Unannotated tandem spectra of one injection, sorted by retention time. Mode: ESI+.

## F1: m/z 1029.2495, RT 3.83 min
```text
[271.0600]=19
[515.1185]=13
[519.1080]=13
[559.1063]=31
[763.1832]=16
[967.2430]=33
[968.2509]=18
[985.2626]=18
[1011.2475]=21
[1029.2528]=100
```

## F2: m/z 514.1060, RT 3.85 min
```text
[147.0467]=8
[152.9861]=5
[201.0052]=5
[219.0170]=7
[237.0266]=10
[271.0596]=100
[272.0635]=15
[273.0666]=4
[365.0521]=7
[509.0999]=4
```

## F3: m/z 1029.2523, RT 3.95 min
```text
[271.0591]=40
[493.1311]=16
[497.1031]=25
[763.1851]=49
[967.2460]=100
[968.2519]=51
[969.2553]=17
[1011.2397]=52
[1012.2386]=23
[1029.2501]=46
```

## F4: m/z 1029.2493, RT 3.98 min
```text
[271.0587]=40
[497.1068]=25
[519.1117]=16
[763.1835]=38
[967.2488]=100
[968.2557]=52
[969.2549]=17
[1011.2328]=59
[1012.2521]=32
[1029.2538]=48
```

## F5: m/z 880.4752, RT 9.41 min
```text
[104.1027]=5
[146.9822]=3
[184.0730]=3
[303.9794]=5
[305.9797]=100
[306.9833]=19
[307.9810]=4
[575.5067]=4
[878.4739]=3
[880.4758]=55
```

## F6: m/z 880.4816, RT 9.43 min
```text
[283.0143]=3
[283.9977]=5
[289.9815]=3
[303.9850]=6
[305.9799]=100
[306.9820]=22
[307.9855]=6
[575.5051]=5
[878.4722]=6
[880.4735]=51
```

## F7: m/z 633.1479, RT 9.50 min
```text
[223.0619]=11
[225.0603]=9
[287.0033]=10
[299.0576]=5
[301.0580]=8
[355.0653]=8
[356.0713]=11
[357.0667]=24
[358.0633]=5
[633.1507]=100
```

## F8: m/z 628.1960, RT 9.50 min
```text
[223.0625]=57
[225.0424]=22
[285.0089]=44
[299.0586]=66
[300.0605]=16
[355.0690]=100
[356.0688]=25
[357.0647]=20
[359.0286]=31
[371.0974]=18
```

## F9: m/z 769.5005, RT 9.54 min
```text
[184.0728]=36
[195.0020]=100
[575.5037]=19
[597.4855]=11
[598.4938]=7
[769.4933]=23
```

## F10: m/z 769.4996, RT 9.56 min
```text
[184.0726]=41
[195.0018]=100
[335.2610]=5
[395.3124]=19
[396.3142]=8
[575.5033]=22
[576.5090]=9
[597.4791]=8
[721.4809]=5
[769.5036]=30
```

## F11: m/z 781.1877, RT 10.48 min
```text
[124.9998]=2
[146.9814]=3
[184.0725]=100
[185.0771]=5
[355.0696]=3
[357.0685]=2
[597.4849]=2
[599.4972]=2
[721.4764]=3
[781.1893]=16
```

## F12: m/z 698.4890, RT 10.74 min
```text
[190.8980]=7
[597.4795]=10
[599.4984]=14
[600.5015]=5
[601.5165]=9
[603.5377]=10
[695.4527]=5
[698.4876]=100
```

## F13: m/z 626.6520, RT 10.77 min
```text
[393.9682]=5
[394.9773]=5
[476.9997]=8
[541.0098]=20
[542.0052]=7
[559.0159]=6
[560.0119]=6
[623.0340]=100
[624.0363]=90
[625.0475]=10
```

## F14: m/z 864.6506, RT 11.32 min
```text
[864.5386]=1
[864.6562]=100
```

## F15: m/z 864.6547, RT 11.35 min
```text
[863.9224]=3
[864.5009]=3
[864.6540]=100
```

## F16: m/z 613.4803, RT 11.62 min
```text
[335.2520]=5
[610.3630]=5
[613.4805]=100
```

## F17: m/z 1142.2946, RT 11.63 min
```text
[227.2000]=7
[307.2609]=5
[309.2750]=23
[1138.7462]=11
[1139.0813]=14
[1139.4108]=13
[1139.7635]=10
[1140.0789]=9
[1140.7489]=7
[1142.2987]=100
```

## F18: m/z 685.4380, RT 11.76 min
```text
[685.4361]=100
```

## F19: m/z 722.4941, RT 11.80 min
```text
[495.2664]=13
[496.2666]=4
[551.3295]=17
[552.3329]=5
[607.3901]=13
[608.3979]=5
[663.4568]=8
[664.4564]=6
[685.4366]=100
[686.4409]=24
```

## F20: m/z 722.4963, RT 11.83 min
```text
[439.1985]=5
[495.2642]=10
[551.3351]=9
[607.3907]=17
[623.4909]=5
[625.5137]=5
[663.4514]=8
[664.4595]=5
[685.4380]=100
[686.4382]=26
```

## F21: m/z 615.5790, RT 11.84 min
```text
[613.4074]=6
[615.5795]=100
```

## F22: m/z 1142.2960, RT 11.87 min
```text
[309.2753]=7
[1138.4146]=5
[1138.7485]=14
[1139.0835]=16
[1139.4197]=13
[1139.7487]=10
[1140.0938]=10
[1140.4343]=8
[1140.7555]=7
[1142.2987]=100
```

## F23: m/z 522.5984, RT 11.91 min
```text
[173.9895]=7
[522.5982]=100
```

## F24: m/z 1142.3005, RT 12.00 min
```text
[309.2776]=13
[1138.7239]=6
[1138.7749]=8
[1139.0795]=11
[1139.4210]=14
[1139.7622]=16
[1140.0994]=10
[1140.4392]=10
[1140.7639]=12
[1142.2998]=100
```

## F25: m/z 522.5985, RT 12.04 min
```text
[173.9919]=5
[522.5984]=100
```

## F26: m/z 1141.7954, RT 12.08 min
```text
[309.2793]=15
[1138.4132]=14
[1138.4828]=5
[1138.7489]=24
[1139.0779]=20
[1139.2754]=6
[1139.4182]=21
[1139.7496]=25
[1140.0890]=21
[1141.7996]=100
```

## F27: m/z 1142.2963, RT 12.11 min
```text
[309.2800]=12
[1138.4169]=9
[1138.7445]=13
[1139.0950]=16
[1139.4220]=12
[1139.7504]=12
[1140.0808]=13
[1140.4268]=9
[1140.7649]=8
[1142.2990]=100
```

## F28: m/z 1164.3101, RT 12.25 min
```text
[227.1981]=4
[307.2642]=5
[309.2791]=11
[1109.7388]=4
[1110.0605]=3
[1138.7462]=4
[1161.8224]=3
[1162.3021]=6
[1162.8020]=3
[1164.3136]=100
```

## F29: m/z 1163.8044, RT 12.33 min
```text
[227.2026]=3
[309.2762]=12
[310.2759]=4
[1160.4089]=4
[1161.3257]=5
[1161.8043]=7
[1163.8075]=100
```

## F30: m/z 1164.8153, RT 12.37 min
```text
[227.1949]=3
[307.2631]=5
[309.2764]=14
[1110.3907]=3
[1161.4364]=3
[1161.7964]=7
[1162.3268]=4
[1162.8142]=3
[1163.0977]=3
[1164.8107]=100
```

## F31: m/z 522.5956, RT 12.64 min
```text
[521.2663]=5
[522.5965]=100
```

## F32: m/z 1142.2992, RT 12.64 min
```text
[309.2817]=7
[1138.4189]=3
[1138.7621]=9
[1139.0997]=7
[1139.4153]=9
[1139.7556]=9
[1140.0869]=10
[1140.4172]=8
[1140.7782]=7
[1142.2996]=100
```

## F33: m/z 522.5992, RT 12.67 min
```text
[173.9875]=8
[522.5978]=100
```

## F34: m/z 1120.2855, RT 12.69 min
```text
[227.1953]=4
[309.2776]=9
[1116.2830]=4
[1116.4070]=5
[1116.7614]=10
[1117.2866]=8
[1117.4197]=4
[1117.7472]=8
[1118.7585]=6
[1120.2830]=100
```

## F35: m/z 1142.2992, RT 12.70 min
```text
[309.2824]=5
[1138.4066]=4
[1138.7424]=5
[1139.0854]=5
[1139.4220]=11
[1139.7605]=9
[1140.0847]=10
[1140.4275]=8
[1140.7598]=6
[1142.2985]=100
```

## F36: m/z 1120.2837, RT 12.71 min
```text
[309.2744]=6
[1116.2754]=6
[1116.7620]=7
[1117.2911]=6
[1117.7709]=5
[1118.2544]=6
[1118.3104]=6
[1118.3774]=5
[1118.7485]=4
[1120.2875]=100
```

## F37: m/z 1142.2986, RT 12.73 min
```text
[227.1971]=4
[309.2762]=7
[1138.7474]=10
[1139.0919]=12
[1139.4142]=7
[1139.7615]=13
[1140.0942]=12
[1140.4236]=8
[1140.7609]=5
[1142.2981]=100
```

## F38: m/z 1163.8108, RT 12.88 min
```text
[1109.7319]=6
[1160.0929]=5
[1161.1112]=6
[1161.3248]=4
[1161.4166]=4
[1161.7970]=9
[1162.2970]=6
[1163.8104]=100
```

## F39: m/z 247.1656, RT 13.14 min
```text
[107.0587]=12
[124.0863]=100
[125.0902]=10
[148.0835]=45
[149.0904]=8
[165.1096]=8
```

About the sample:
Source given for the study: food metagenome
Instrument: maXis
Study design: Food and beverage samples from Italy, including plants, insects, dairy and processed foods, were profiled by untargeted LC-MS/MS after ethanol-water extraction. The design is a survey of many food types, with no treatment groups.
Sample: material: radish; extract: ethanol-water (19:1); method: C18 reverse phase, positive ESI, maXis Impact HD; food source: plant
Study: GFOP - Food - Italy - Italy plate2
Keywords: food, Italy
